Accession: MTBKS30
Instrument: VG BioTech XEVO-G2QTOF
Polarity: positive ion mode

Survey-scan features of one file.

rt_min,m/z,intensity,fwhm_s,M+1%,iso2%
0.05,153.127,1.2e2,1,-,-
0.08,139.960,1.7e2,1,-,-
0.08,135.943,4.3e2,4,-,-
0.09,97.972,1.4e2,2,-,-
0.11,163.941,2.6e2,4,-,-
0.11,145.950,1.3e2,2,-,-
0.11,171.996,1.2e2,2,-,-
0.12,113.960,2.3e2,3,-,-
0.12,145.933,1.4e2,2,-,-
0.12,199.987,1.8e2,2,-,-
0.12,156.966,1.8e2,2,-,-
0.12,154.968,1.5e2,3,-,-
0.13,186.983,1.4e2,3,-,-
0.14,159.968,3.7e2,5,-,-
0.14,117.935,2.1e2,6,-,-
0.15,139.963,2.3e2,4,-,-
0.15,145.928,2.0e2,3,-,-
0.16,182.960,1.2e2,5,-,-
0.16,156.964,1.9e2,4,-,-
0.19,182.984,4.7e2,6,-,-
0.19,142.957,2.5e2,4,-,-
0.19,111.019,1.6e2,4,-,-
0.20,145.930,2.8e2,2,-,-
0.20,128.952,5.5e2,3,-,-
0.21,143.957,3.7e2,6,-,-
0.21,186.962,2.3e2,3,-,-
0.21,142.962,1.3e2,4,-,-
0.21,145.954,1.9e2,6,-,-
0.21,107.950,1.7e2,4,-,-
0.22,100.933,1.3e2,3,-,-
0.22,136.953,1.2e2,3,-,-
0.23,184.989,1.6e2,2,-,-
0.23,159.961,1.6e2,2,-,-
0.24,186.956,6.3e2,9,-,-
0.24,128.970,1.2e2,2,-,-
0.24,163.939,2.7e2,6,-,-
0.24,147.932,1.5e2,2,-,-
0.25,142.958,1.6e2,5,-,-
0.25,184.985,2.1e2,8,20,-
0.25,97.968,1.5e2,2,-,-
0.26,187.965,1.3e2,3,-,-
0.27,159.968,4.1e2,4,-,-
0.27,153.125,1.2e2,3,-,-
0.28,154.993,1.5e2,2,-,-
0.29,145.957,1.6e2,1,-,-
0.29,223.060,1.3e2,2,-,-
0.29,182.962,1.2e2,6,-,-
0.30,117.936,2.0e2,9,-,-
0.30,139.961,1.8e2,2,-,-
0.30,156.962,1.5e2,1,-,-
0.30,154.970,1.2e2,3,-,-
0.31,184.983,1.8e2,1,-,-
0.31,161.971,1.4e2,4,-,-
0.32,159.961,1.8e2,2,-,-
0.32,163.944,1.9e2,4,-,-
0.32,107.950,1.6e2,6,-,-
0.35,143.963,1.3e2,6,-,-
0.35,182.963,1.3e2,5,-,-
0.36,145.928,2.4e2,8,-,-
0.36,171.993,1.5e2,5,-,-
0.36,159.965,2.9e2,5,-,-
0.36,146.935,1.8e2,1,-,-
0.36,96.961,1.7e2,6,-,-
0.37,145.932,1.9e2,1,-,-
0.37,153.125,1.3e2,2,-,-
0.37,97.969,2.4e2,2,-,-
0.37,158.004,1.4e2,5,-,-
0.38,186.959,6.1e2,5,-,-
0.38,163.940,3.2e2,6,-,-
0.38,113.963,3.6e2,6,-,-
0.42,171.988,1.9e2,3,-,-
0.42,163.944,2.1e2,1,-,-
0.43,156.965,2.1e2,2,-,-
0.44,143.958,2.4e2,4,-,-
0.44,145.933,1.8e2,2,-,-
0.44,113.962,4.0e2,6,-,-
0.44,142.964,1.8e2,3,-,-
0.45,117.933,2.2e2,2,-,-
0.45,113.965,3.2e2,2,-,-
0.46,117.936,2.2e2,4,-,-
0.47,145.955,1.9e2,3,-,-
0.47,96.960,1.7e2,6,-,-
0.47,163.942,3.4e2,3,-,-
0.51,147.930,1.4e2,3,-,-
0.51,139.964,2.8e2,4,-,-
0.51,156.961,2.0e2,4,-,-
0.51,143.955,1.9e2,6,-,-
0.51,182.961,1.3e2,5,-,-
0.53,117.931,1.6e2,2,-,-
0.54,182.984,6.1e2,4,-,-
0.54,161.969,1.3e2,3,-,-
0.54,113.963,3.7e2,4,-,-
0.54,139.960,1.6e2,2,-,-
0.55,171.995,1.7e2,3,-,-
0.56,163.943,1.6e2,3,-,-
0.57,107.951,1.6e2,4,-,-
0.57,159.969,3.3e2,3,-,-
0.57,128.972,1.3e2,2,-,-
0.58,145.954,1.7e2,2,-,-
0.58,143.961,2.4e2,2,-,-
0.59,135.942,4.9e2,6,-,-
0.59,156.968,1.5e2,2,-,-
0.60,118.942,2.7e2,10,-,-
0.60,117.931,1.8e2,3,-,-
0.60,156.961,1.3e2,5,-,-
0.60,96.961,1.3e2,2,-,-
0.61,184.987,2.5e2,5,-,-
0.61,142.958,1.8e2,4,-,-
0.61,199.986,1.3e2,2,-,-
0.62,139.963,2.2e2,6,-,-
0.62,171.991,1.6e2,7,-,-
0.63,153.126,1.2e2,7,-,-
0.63,117.934,1.9e2,4,-,-
0.63,163.935,1.6e2,4,-,-
0.66,156.965,1.5e2,5,-,-
0.66,159.965,3.7e2,7,-,-
0.67,136.952,1.4e2,5,-,-
0.67,182.983,2.7e2,4,-,-
0.68,145.929,2.2e2,13,-,-
0.68,97.969,2.1e2,2,-,-
0.69,142.959,1.9e2,2,-,-
0.73,106.004,2.6e2,5,-,-
0.73,129.138,1.4e2,4,-,-
0.75,68.981,7.2e2,4,-,-
0.75,134.995,7.1e2,5,-,-
0.75,82.013,6.4e2,4,-,-
0.75,146.164,5.8e2,7,-,-
0.75,94.044,5.7e2,7,-,-
0.75,66.019,4.8e2,3,-,-
0.75,107.001,3.3e2,3,-,-
0.75,94.546,1.6e2,6,-,-
0.87,258.114,3.6e2,6,-,-
0.87,184.075,2.6e2,7,-,-
0.87,116.034,1.7e2,4,-,-
0.88,134.044,6.6e2,5,-,-
0.88,104.071,3.3e2,6,-,-
0.88,169.046,2.0e2,7,-,-
0.89,247.058,6.9e2,5,-,-
0.89,134.080,3.5e2,4,-,-
0.93,490.180,6.9e2,7,-,-
0.93,98.984,5.0e2,6,-,-
0.93,370.083,1.5e2,6,-,-
0.93,491.177,1.3e2,8,-,-
0.94,97.027,7.0e2,5,-,-
0.94,160.096,6.5e2,7,-,-
0.94,69.034,6.0e2,6,-,-
0.94,153.074,5.9e2,3,-,-
0.94,95.048,5.0e2,6,-,-
0.94,545.136,3.3e2,3,-,-
0.94,123.065,2.9e2,3,-,-
0.94,87.043,2.3e2,5,-,-
0.94,396.048,2.2e2,6,-,-
0.94,83.050,1.7e2,4,-,-
0.94,135.067,1.6e2,8,-,-
0.96,426.163,7.3e2,5,-,-
0.96,261.036,6.8e2,10,-,-
0.96,256.081,6.8e2,3,-,-
0.96,645.161,6.5e2,4,-,-
0.96,147.064,5.6e2,10,-,-
0.96,163.060,5.6e2,7,-,-
0.96,97.029,5.4e2,11,-,-
0.96,186.075,4.6e2,7,-,-
0.96,289.091,4.0e2,5,-,-
0.96,99.045,2.6e2,9,-,-
0.96,220.080,2.4e2,4,-,-
0.96,158.118,2.3e2,8,-,-
0.96,444.168,2.3e2,7,-,-
0.96,271.080,1.9e2,5,-,-
0.96,175.067,1.7e2,6,-,-
0.96,131.031,1.7e2,11,-,-
0.96,150.054,1.5e2,5,-,-
0.96,131.071,1.4e2,8,-,-
0.96,322.145,1.4e2,7,-,-
0.98,70.064,6.5e2,5,-,-
0.98,133.048,4.3e2,8,-,-
0.98,365.094,4.1e2,7,-,-
0.98,631.156,3.1e2,5,-,-
0.98,172.096,2.6e2,5,-,-
0.98,130.123,2.6e2,6,-,-
0.98,294.005,1.9e2,10,-,-
0.98,168.063,1.7e2,8,-,-
0.98,527.209,1.5e2,4,-,-
0.99,115.039,6.3e2,15,-,-
0.99,307.088,5.5e2,8,-,-
0.99,72.080,5.3e2,4,-,-
0.99,256.130,4.5e2,9,-,-
0.99,664.109,3.8e2,5,-,-
0.99,723.202,2.6e2,7,-,-
0.99,181.049,2.5e2,6,-,-
0.99,233.059,2.1e2,4,-,-
0.99,142.087,1.2e2,13,-,-
1.01,277.030,5.7e2,10,-,-
1.01,300.046,4.2e2,8,-,-
1.01,396.027,1.8e2,6,-,-
1.01,101.062,1.5e2,11,-,-
1.02,405.008,5.0e2,9,-,-
1.02,100.043,2.4e2,4,-,-
1.02,605.024,1.8e2,6,-,-
1.02,261.032,1.6e2,6,-,-
1.06,175.027,2.1e2,6,-,-
1.06,463.067,1.5e2,5,-,-
1.06,202.072,1.3e2,3,-,-
1.07,172.060,3.9e2,7,-,-
1.07,275.994,3.8e2,10,-,-
1.07,172.977,2.2e2,5,-,-
1.07,114.054,2.0e2,8,-,-
1.07,306.004,1.5e2,4,-,-
1.08,157.009,4.0e2,7,-,-
1.08,175.020,2.0e2,8,-,-
1.08,113.963,1.5e2,4,-,-
1.08,233.980,1.5e2,10,-,-
1.08,173.054,1.3e2,6,-,-
1.09,101.024,2.3e2,4,-,-
1.09,259.957,1.8e2,3,-,-
1.09,495.013,1.4e2,2,-,-
1.10,405.000,1.8e2,5,-,-
1.10,101.021,1.8e2,3,-,-
1.10,344.088,1.4e2,5,-,-
1.11,335.071,3.0e2,3,-,-
1.11,205.951,2.6e2,3,-,-
1.11,285.913,1.9e2,3,-,-
1.11,128.953,1.9e2,5,-,-
1.11,204.088,1.7e2,4,-,-
1.11,131.034,1.3e2,8,-,-
1.11,256.124,1.3e2,3,-,-
1.11,171.026,2.0e2,13,-,-
1.11,175.023,1.9e2,2,-,-
1.11,344.095,1.8e2,6,-,-
1.11,277.969,1.7e2,6,-,-
1.11,142.049,1.4e2,4,-,-
1.11,264.022,1.4e2,4,-,-
1.12,138.053,2.9e2,2,-,-
1.12,98.988,1.7e2,7,-,-
1.12,102.058,1.5e2,7,-,-
1.12,189.040,6.1e2,6,-,-
1.12,277.936,1.3e2,4,-,-
1.12,174.036,1.2e2,3,-,-
1.13,143.032,4.9e2,4,-,-
1.13,300.046,2.2e2,2,-,-
1.13,133.050,2.0e2,2,-,-
1.13,102.052,1.6e2,3,-,-
1.13,157.012,4.7e2,3,-,-
1.13,186.953,1.2e2,2,-,-
1.14,263.012,5.9e2,4,-,-
1.14,139.039,2.4e2,2,-,-
1.14,310.096,1.9e2,2,-,-
1.14,143.039,1.9e2,5,-,-
1.14,113.965,1.8e2,5,-,-
1.14,111.045,1.6e2,2,-,-
1.14,305.024,1.3e2,3,-,-
1.14,344.091,2.2e2,2,-,-
1.14,85.030,1.8e2,6,-,-
1.14,110.008,1.2e2,2,-,-
1.15,84.043,2.7e2,4,-,-
1.15,206.099,1.2e2,2,-,-
1.16,337.083,1.7e2,4,-,-
1.16,198.150,1.4e2,3,-,-
1.16,179.051,3.3e2,6,-,-
1.16,128.954,2.3e2,5,-,-
1.17,146.081,4.1e2,8,-,-
1.17,72.081,2.5e2,4,-,-
1.17,162.072,2.4e2,6,-,-
1.17,189.090,1.7e2,4,-,-
1.17,256.085,1.4e2,4,-,-
1.17,256.130,1.2e2,5,-,-
1.20,189.036,5.3e2,4,-,-
1.20,143.034,3.4e2,8,-,-
1.20,174.074,3.1e2,4,-,-
1.20,367.099,1.9e2,3,-,-
1.20,182.982,1.8e2,4,-,-
1.20,201.953,1.6e2,3,-,-
1.20,141.015,1.4e2,2,-,-
1.20,151.035,1.3e2,4,-,-
1.20,259.963,2.0e2,7,-,-
1.20,202.950,2.0e2,5,-,-
1.20,119.088,1.9e2,3,-,-
1.20,309.098,1.4e2,3,-,-
1.21,124.037,3.1e2,5,-,-
1.21,307.078,1.7e2,2,-,-
1.21,206.105,1.5e2,2,-,-
1.21,111.043,1.3e2,5,-,-
1.21,144.104,4.7e2,3,-,-
1.21,275.992,1.3e2,7,-,-
1.21,186.039,1.3e2,4,-,-
1.22,256.080,3.2e2,2,-,-
1.22,163.056,1.7e2,2,-,-
1.22,263.054,1.5e2,2,-,-
1.22,141.958,6.2e2,11,-,-
1.22,118.088,4.8e2,2,-,-
1.22,146.092,2.8e2,4,-,-
1.23,152.055,2.4e2,5,-,-
1.23,161.043,1.5e2,5,-,-
1.24,130.966,3.8e2,16,-,-
1.24,130.086,1.9e2,3,-,-
1.24,150.059,1.2e2,2,-,-
1.24,157.013,7.2e2,8,10,-
1.24,160.057,4.0e2,1,-,-
1.24,264.109,3.4e2,2,-,-
1.24,246.099,2.2e2,3,-,-
1.24,113.963,1.6e2,2,-,-
1.24,116.067,1.6e2,2,-,-
1.24,193.070,1.3e2,3,-,-
1.24,201.963,1.2e2,2,-,-
1.24,128.950,3.6e2,8,-,-
1.24,111.005,1.9e2,4,-,-
1.25,244.085,2.4e2,3,-,-
1.25,215.132,2.0e2,1,-,-
1.25,171.026,1.2e2,3,-,-
1.25,157.017,3.1e2,5,-,-
1.25,101.024,2.2e2,3,-,-
1.25,127.040,1.7e2,2,-,-
1.25,110.009,1.3e2,2,-,-
1.26,158.961,7.0e2,10,-,-
1.26,171.031,2.8e2,2,-,-
1.26,202.955,1.8e2,1,-,-
1.26,210.928,1.5e2,3,-,-
1.26,204.086,1.2e2,3,-,-
1.26,201.953,2.5e2,3,-,-
1.26,277.030,2.4e2,12,-,-
1.26,262.093,2.1e2,2,-,-
1.27,145.047,1.8e2,4,-,-
1.27,98.987,1.4e2,2,-,-
1.27,139.002,3.8e2,4,-,-
1.27,352.037,1.6e2,3,-,-
1.28,70.064,5.7e2,3,-,-
1.28,129.015,5.2e2,1,-,-
1.28,233.982,1.8e2,1,-,-
1.28,147.029,1.4e2,3,-,-
1.28,353.183,1.4e2,3,-,-
1.28,307.078,4.8e2,3,-,-
1.28,166.084,3.6e2,3,-,-
1.28,129.113,2.8e2,3,-,-
1.28,352.053,1.2e2,7,-,-
1.29,189.041,3.0e2,7,-,-
1.29,142.089,2.4e2,7,-,-
1.29,153.070,1.9e2,4,-,-
1.29,159.965,1.8e2,7,-,-
1.29,307.100,4.2e2,3,-,-
1.30,172.059,4.1e2,3,-,-
1.30,142.084,2.3e2,10,-,-
1.30,241.076,1.8e2,5,-,-
1.30,133.028,1.5e2,2,-,-
1.30,611.110,1.3e2,5,-,-
1.30,177.035,1.3e2,2,-,-
1.30,203.050,1.3e2,9,-,-
1.31,166.089,2.2e2,1,-,-
1.31,344.104,1.4e2,6,-,-
1.31,201.961,1.3e2,3,-,-
1.32,523.192,6.6e2,5,-,-
1.32,343.119,6.5e2,5,31,-
1.32,206.047,1.4e2,5,-,-
1.32,128.947,1.3e2,4,-,-
1.32,495.058,1.2e2,4,-,-
1.33,100.040,6.6e2,6,-,-
1.33,150.058,6.2e2,6,-,-
1.33,158.958,3.7e2,5,-,-
1.33,315.001,3.4e2,5,-,-
1.33,133.032,2.1e2,5,-,-
1.33,198.146,1.9e2,5,-,-
1.33,424.145,1.8e2,5,-,-
1.33,113.964,1.5e2,5,-,-
1.36,335.075,7.0e2,7,-,-
1.36,345.128,4.9e2,6,-,-
1.36,172.975,2.7e2,3,-,-
1.36,85.028,2.4e2,4,-,-
1.36,525.198,1.8e2,5,-,-
1.37,305.973,1.8e2,4,-,-
1.37,333.018,1.7e2,6,-,-
1.37,307.086,1.5e2,3,-,-
1.38,317.015,2.1e2,9,-,-
1.38,242.985,1.6e2,3,-,-
1.39,229.156,5.6e2,8,-,-
1.40,162.076,3.8e2,5,-,-
1.40,162.021,3.4e2,5,-,-
1.40,233.981,2.4e2,3,-,-
1.40,181.053,1.8e2,12,-,-
1.40,145.053,1.4e2,8,-,-
1.41,335.067,3.9e2,4,-,-
1.41,148.062,3.1e2,11,-,-
1.41,230.991,1.6e2,5,-,-
1.41,180.047,1.5e2,5,-,-
1.41,277.071,1.4e2,5,-,-
1.42,162.073,3.8e2,5,-,-
1.42,102.054,3.7e2,6,-,-
1.42,291.954,3.3e2,7,-,-
1.42,265.116,2.6e2,7,-,-
1.42,116.070,2.2e2,3,-,-
1.42,198.149,2.2e2,2,-,-
1.42,154.085,1.6e2,8,-,-
1.42,167.084,1.6e2,6,-,-
1.43,244.075,2.4e2,5,-,-
1.43,444.164,1.9e2,4,-,-
1.44,347.142,5.7e2,7,-,-
1.44,426.005,3.3e2,5,-,-
1.44,382.172,3.1e2,4,-,-
1.44,382.025,1.9e2,4,-,-
1.44,352.049,1.8e2,2,-,-
1.44,381.086,1.8e2,4,-,-
1.44,527.208,1.4e2,2,-,-
1.44,211.057,1.3e2,6,-,-
